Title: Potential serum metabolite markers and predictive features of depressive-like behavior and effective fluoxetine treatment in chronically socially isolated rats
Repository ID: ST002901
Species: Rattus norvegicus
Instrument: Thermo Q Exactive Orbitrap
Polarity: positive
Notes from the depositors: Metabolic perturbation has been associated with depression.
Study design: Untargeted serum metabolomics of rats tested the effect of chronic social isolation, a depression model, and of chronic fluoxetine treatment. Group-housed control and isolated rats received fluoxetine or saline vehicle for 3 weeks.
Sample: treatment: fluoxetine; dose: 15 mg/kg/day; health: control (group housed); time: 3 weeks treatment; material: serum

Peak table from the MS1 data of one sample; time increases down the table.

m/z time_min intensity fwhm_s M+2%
83.057 1.88 5.4e5 39 -
207.045 1.88 2.5e5 39 -
67.042 1.88 2.1e5 36 -
255.064 1.88 1.8e5 13 -
83.052 1.88 1.3e5 36 -
83.068 1.88 1.3e5 36 -
153.027 1.88 1.1e5 16 -
130.065 1.93 1.2e6 13 -
162.055 1.93 1.2e6 10 -
102.055 1.93 2.0e5 23 -
166.049 1.93 2.0e5 20 -
199.107 1.93 1.6e5 33 -
144.982 1.99 1.0e6 26 -
173.128 1.99 2.2e5 10 -
224.040 1.99 7.1e4 36 -
156.080 1.99 4.7e4 23 -
248.083 2.04 7.8e5 19 29
207.047 2.04 7.1e5 19 -
153.069 2.04 7.0e5 23 -
129.069 2.04 6.9e5 23 -
221.110 2.04 6.6e5 16 -
84.057 2.04 6.6e5 59 -
140.026 2.04 6.4e5 23 -
207.049 2.04 6.2e5 19 -
138.994 2.04 6.1e5 23 -
125.107 2.04 5.2e5 13 -
207.067 2.04 5.1e5 23 -
447.158 2.04 4.3e5 23 66
225.075 2.04 3.6e5 19 -
72.163 2.04 3.5e5 13 -
64.016 2.04 3.5e5 46 -
245.091 2.04 3.5e5 16 -
168.080 2.04 3.4e5 23 -
116.061 2.04 3.2e5 23 -
144.093 2.04 3.0e5 26 -
172.088 2.04 2.9e5 19 -
152.026 2.04 2.5e5 16 -
72.081 2.04 2.4e5 186 -
209.043 2.04 2.1e5 26 -
143.117 2.04 2.1e5 10 -
180.101 2.04 1.9e5 13 -
182.036 2.04 1.9e5 26 -
226.061 2.04 1.7e5 26 -
142.023 2.04 1.7e5 19 -
207.040 2.04 1.5e5 16 -
144.056 2.04 1.2e5 23 -
155.081 2.04 1.2e5 19 -
170.096 2.04 9.8e4 46 -
246.065 2.04 9.4e4 19 -
156.101 2.04 8.7e4 19 -
83.080 2.04 8.5e4 29 -
226.044 2.04 8.4e4 29 -
101.037 2.04 7.7e4 33 -
137.014 2.04 7.4e4 26 -
167.048 2.04 7.4e4 13 -
125.008 2.04 7.3e4 26 -
132.055 2.04 7.1e4 66 -
89.038 2.04 6.9e4 26 -
83.040 2.04 6.9e4 33 -
83.048 2.04 6.6e4 39 -
63.022 2.04 5.6e4 26 -
82.052 2.04 5.0e4 82 -
91.053 2.04 5.0e4 16 -
143.072 2.04 4.2e4 33 -
165.046 2.09 1.3e6 23 -
151.030 2.09 8.9e5 23 31
128.062 2.09 8.8e5 16 -
83.063 2.09 7.3e5 26 -
141.010 2.09 5.9e5 23 -
115.054 2.09 5.5e5 26 -
154.077 2.09 4.3e5 23 -
164.073 2.09 3.7e5 13 -
143.085 2.09 3.4e5 23 -
177.046 2.09 3.0e5 23 -
224.101 2.09 2.8e5 36 -
130.077 2.09 1.6e5 26 -
142.077 2.09 1.2e5 29 -
179.025 2.09 1.1e5 23 -
114.010 2.09 1.1e5 23 -
167.038 2.09 1.0e5 29 -
679.161 2.09 9.7e4 19 -
98.999 2.09 7.9e4 23 -
142.065 2.09 6.9e4 36 -
542.822 2.09 6.7e4 39 -
127.053 2.09 6.0e4 19 -
109.071 2.09 5.6e4 26 -
224.092 2.15 1.2e6 23 -
225.081 2.15 1.1e6 29 -
207.067 2.15 4.8e5 19 -
227.078 2.15 3.1e5 29 -
125.010 2.15 2.0e5 16 -
140.991 2.15 2.0e5 23 -
143.007 2.15 1.9e5 29 -
178.041 2.15 1.8e5 19 -
167.073 2.15 1.7e5 13 -
141.069 2.15 1.1e5 19 -
77.038 2.15 1.0e5 19 -
179.043 2.15 9.2e4 23 -
285.097 2.15 8.9e4 16 -
223.075 2.15 7.6e4 19 -
138.010 2.15 7.0e4 33 -
171.080 2.15 6.9e4 29 -
154.023 2.15 6.7e4 36 -
102.045 2.15 6.2e4 19 -
184.033 2.15 5.7e4 13 -
67.054 2.15 5.0e4 16 -
108.081 2.15 3.5e4 37 -
170.081 2.20 2.5e5 20 -
219.173 2.20 2.0e5 19 -
430.125 2.20 8.6e4 13 -
85.067 2.20 8.3e4 27 -
101.071 2.26 1.8e5 62 -
83.069 2.26 1.2e5 26 -
182.985 2.26 8.2e4 46 -
350.268 2.26 4.8e4 17 -
141.102 2.31 2.1e5 13 -
226.143 2.31 7.2e4 26 -
256.175 2.31 4.0e4 17 -
128.107 2.31 3.3e4 40 -
71.013 2.31 2.5e4 37 -
160.096 2.37 4.4e5 10 -
83.064 2.37 2.1e5 50 -
126.022 2.37 1.4e5 13 -
244.117 2.37 1.1e5 34 -
116.107 2.37 6.2e4 113 -
145.985 2.37 5.8e4 34 -
82.042 2.37 4.9e4 37 -
876.556 2.37 4.7e4 34 -
278.159 2.37 4.5e4 30 -
141.113 2.37 4.5e4 30 -
60.081 2.37 3.6e4 37 -
430.375 2.37 2.7e4 27 -
326.377 2.37 2.0e4 20 -
124.058 2.37 1.8e4 30 -
231.133 2.43 4.7e5 13 -
136.062 2.43 2.2e5 17 -
198.076 2.43 1.9e5 34 -
195.076 2.43 1.4e5 13 -
206.102 2.43 1.3e5 10 -
125.071 2.43 1.1e5 13 -
388.132 2.43 6.3e4 34 -
147.091 2.43 5.4e4 13 -
287.159 2.43 5.0e4 13 -
172.096 2.43 4.3e4 20 -
387.138 2.43 3.9e4 20 -
129.102 2.43 2.7e4 27 -
122.084 2.43 2.7e4 30 -
190.107 2.43 2.7e4 27 -
116.070 2.48 1.6e6 20 -
146.081 2.48 1.2e6 13 -
217.118 2.48 8.8e5 13 -
110.060 2.48 6.5e5 13 -
261.144 2.48 5.2e5 13 -
190.016 2.48 4.9e5 13 -
440.194 2.48 1.7e5 17 -
223.144 2.48 1.3e5 13 -
112.075 2.48 1.1e5 13 -
241.154 2.48 9.8e4 10 -
199.107 2.48 8.5e4 13 -
283.126 2.48 7.0e4 10 -
175.107 2.48 6.4e4 13 -
157.097 2.48 6.1e4 10 -
189.123 2.48 5.5e4 17 -
169.097 2.48 4.4e4 20 -
149.071 2.48 3.6e4 20 -
196.096 2.48 2.5e4 13 -
178.086 2.48 2.5e4 17 -
255.091 2.48 2.2e4 17 -
97.076 2.48 2.1e4 24 -
63.522 2.48 2.1e4 17 -
88.039 2.54 5.8e5 20 -
86.096 2.54 5.1e5 40 -
281.149 2.54 3.6e5 13 -
167.073 2.54 2.1e5 17 -
264.143 2.54 1.4e5 27 -
96.044 2.54 1.2e5 13 -
140.070 2.54 1.1e5 10 -
202.107 2.54 1.0e5 13 -
209.092 2.54 9.0e4 20 -
118.122 2.54 8.3e4 27 -
236.058 2.54 7.7e4 14 -
608.383 2.54 6.7e4 17 -
158.117 2.54 5.3e4 34 -
126.055 2.54 5.1e4 27 -
151.096 2.54 5.1e4 34 -
79.041 2.54 4.9e4 43 -
235.089 2.54 4.9e4 34 -
216.122 2.54 4.3e4 34 -
100.112 2.54 3.8e4 30 -
154.069 2.54 3.4e4 30 -
214.107 2.54 3.4e4 23 -
262.128 2.54 3.1e4 34 -
230.247 2.54 2.9e4 17 -
168.123 2.54 2.6e4 24 -
336.252 2.54 2.0e4 17 -
86.060 2.59 9.9e5 72 -
307.074 2.59 2.5e5 14 -
168.076 2.59 1.8e5 17 -
161.092 2.59 1.4e5 10 -
250.146 2.59 8.5e4 14 -
